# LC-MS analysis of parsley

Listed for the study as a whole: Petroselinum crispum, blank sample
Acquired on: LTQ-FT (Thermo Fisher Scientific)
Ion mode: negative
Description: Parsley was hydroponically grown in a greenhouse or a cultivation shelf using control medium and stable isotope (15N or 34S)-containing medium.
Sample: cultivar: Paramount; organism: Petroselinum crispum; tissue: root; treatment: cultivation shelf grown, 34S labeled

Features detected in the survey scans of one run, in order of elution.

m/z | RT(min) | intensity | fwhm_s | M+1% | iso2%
1065.3117 | 47.24 | 3.3e4 | 16 | 54 | -
505.2293 | 47.24 | 2.8e4 | 11 | 20 | -
979.3108 | 47.24 | 1.4e4 | 11 | - | -
417.1767 | 47.27 | 5.0e4 | 15 | 20 | -
545.1881 | 47.27 | 3.7e4 | 15 | 24 | -
415.1610 | 47.27 | 3.0e4 | 13 | 27 | -
889.2410 | 47.27 | 2.9e4 | 11 | 45 | -
531.1344 | 47.27 | 2.6e4 | 18 | - | -
371.1711 | 47.30 | 1.9e4 | 18 | 33 | -
659.2553 | 47.30 | 1.8e4 | 20 | 38 | -
181.0713 | 47.30 | 1.6e4 | 85 | - | -
1103.3998 | 47.30 | 1.5e4 | 12 | 43 | -
873.2993 | 47.34 | 2.7e4 | 21 | - | -
1081.7502 | 47.34 | 2.0e4 | 22 | - | -
1143.3949 | 47.34 | 1.8e4 | 11 | - | -
1119.3374 | 47.37 | 7.6e4 | 14 | 59 | 21
756.1727 | 47.37 | 7.1e4 | 16 | 82 | -
1083.2543 | 47.37 | 4.0e4 | 24 | 24 | -
972.2270 | 47.37 | 3.8e4 | 14 | 109 | -
560.1412 | 47.37 | 3.0e4 | 16 | 41 | -
995.2472 | 47.37 | 2.7e4 | 16 | 57 | -
523.1099 | 47.37 | 2.2e4 | 16 | - | -
491.2136 | 47.37 | 2.0e4 | 26 | - | -
552.7328 | 47.37 | 1.6e4 | 14 | - | -
904.7384 | 47.37 | 1.6e4 | 14 | 64 | -
929.7265 | 47.37 | 1.5e4 | 11 | - | -
713.1730 | 47.37 | 1.5e4 | 12 | 74 | -
1037.2588 | 47.37 | 1.3e4 | 18 | - | -
1381.8061 | 47.37 | 1.2e4 | 14 | - | -
477.1041 | 47.41 | 7.3e4 | 14 | 25 | -
909.2103 | 47.41 | 6.5e4 | 14 | 50 | 17
494.0942 | 47.41 | 4.7e4 | 16 | 21 | -
863.7065 | 47.41 | 4.0e4 | 12 | - | -
795.2147 | 47.41 | 3.7e4 | 11 | 78 | -
565.1200 | 47.41 | 2.9e4 | 16 | 29 | -
1188.2808 | 47.41 | 2.5e4 | 11 | 116 | -
1079.2584 | 47.41 | 2.2e4 | 9 | 122 | -
1011.2682 | 47.41 | 2.0e4 | 9 | 121 | -
926.2001 | 47.41 | 1.6e4 | 11 | - | -
565.1719 | 47.45 | 4.5e4 | 14 | 28 | -
1041.3265 | 47.45 | 4.3e4 | 16 | 68 | 18
923.2992 | 47.45 | 2.6e4 | 28 | 67 | -
1167.3224 | 47.45 | 2.4e4 | 8 | - | -
577.0292 | 47.45 | 1.7e4 | 14 | - | -
653.1716 | 47.45 | 1.7e4 | 12 | - | -
1111.2584 | 47.48 | 2.8e4 | 10 | - | -
614.1566 | 47.48 | 1.9e4 | 16 | - | -
627.1567 | 47.48 | 1.9e4 | 16 | 35 | -
801.2616 | 47.48 | 1.7e4 | 18 | - | -
904.2371 | 47.48 | 1.6e4 | 14 | 64 | -
899.3201 | 47.51 | 5.8e4 | 12 | 44 | -
733.1991 | 47.51 | 2.0e4 | 16 | 40 | -
1195.4470 | 47.51 | 1.9e4 | 7 | 63 | -
635.1619 | 47.51 | 1.5e4 | 14 | - | -
909.3203 | 47.54 | 5.5e4 | 16 | 42 | -
540.1201 | 47.54 | 4.6e4 | 20 | - | -
575.2714 | 47.54 | 3.7e4 | 14 | 27 | -
629.1730 | 47.54 | 2.3e4 | 16 | - | -
822.1934 | 47.54 | 1.5e4 | 24 | - | -
743.2559 | 47.57 | 2.0e4 | 18 | - | -
633.1091 | 47.57 | 2.0e4 | 18 | 55 | -
1013.2588 | 47.57 | 1.5e4 | 8 | - | -
1081.3588 | 47.60 | 4.6e4 | 12 | 48 | 19
1213.2927 | 47.60 | 3.0e4 | 22 | 99 | -
935.4361 | 47.60 | 2.9e4 | 10 | 44 | -
1377.3775 | 47.60 | 1.6e4 | 24 | - | -
1017.2541 | 47.60 | 1.5e4 | 8 | 127 | -
1190.2723 | 47.64 | 5.7e4 | 15 | 137 | -
643.0975 | 47.64 | 3.3e4 | 15 | 29 | -
1329.3020 | 47.64 | 3.2e4 | 13 | 67 | -
932.2203 | 47.64 | 3.1e4 | 13 | - | -
419.1924 | 47.64 | 2.3e4 | 11 | - | -
651.1308 | 47.64 | 1.9e4 | 25 | - | -
989.7255 | 47.64 | 1.8e4 | 9 | - | -
1359.3764 | 47.64 | 1.7e4 | 9 | - | -
647.2920 | 47.64 | 1.5e4 | 13 | - | -
373.1871 | 47.64 | 1.5e4 | 13 | - | -
883.2523 | 47.68 | 3.2e4 | 11 | 91 | -
1023.3351 | 47.68 | 2.7e4 | 9 | 46 | -
749.0662 | 47.68 | 2.6e4 | 15 | - | -
822.2315 | 47.68 | 2.6e4 | 11 | - | -
1033.2979 | 47.68 | 2.6e4 | 11 | 119 | -
599.2145 | 47.68 | 1.6e4 | 18 | - | -
995.3202 | 47.68 | 1.5e4 | 29 | - | -
545.1308 | 47.68 | 1.3e4 | 20 | - | -
605.1379 | 47.71 | 7.0e4 | 16 | 36 | -
931.2172 | 47.71 | 4.4e4 | 18 | 73 | -
423.0769 | 47.71 | 4.0e4 | 19 | - | -
972.1939 | 47.71 | 3.9e4 | 19 | 68 | -
1358.8755 | 47.71 | 2.6e4 | 9 | - | -
1429.3825 | 47.71 | 2.4e4 | 12 | - | -
129.8305 | 47.71 | 2.2e4 | 13 | - | -
779.2303 | 47.71 | 2.1e4 | 13 | 64 | -
994.2648 | 47.71 | 1.5e4 | 16 | - | -
509.2243 | 47.71 | 1.3e4 | 13 | - | -
1104.3062 | 47.75 | 3.3e4 | 17 | 116 | -
1295.2454 | 47.75 | 3.0e4 | 16 | 29 | -
1020.2473 | 47.75 | 3.0e4 | 14 | - | -
1255.3053 | 47.75 | 2.7e4 | 19 | - | -
1345.3263 | 47.75 | 2.2e4 | 16 | 90 | -
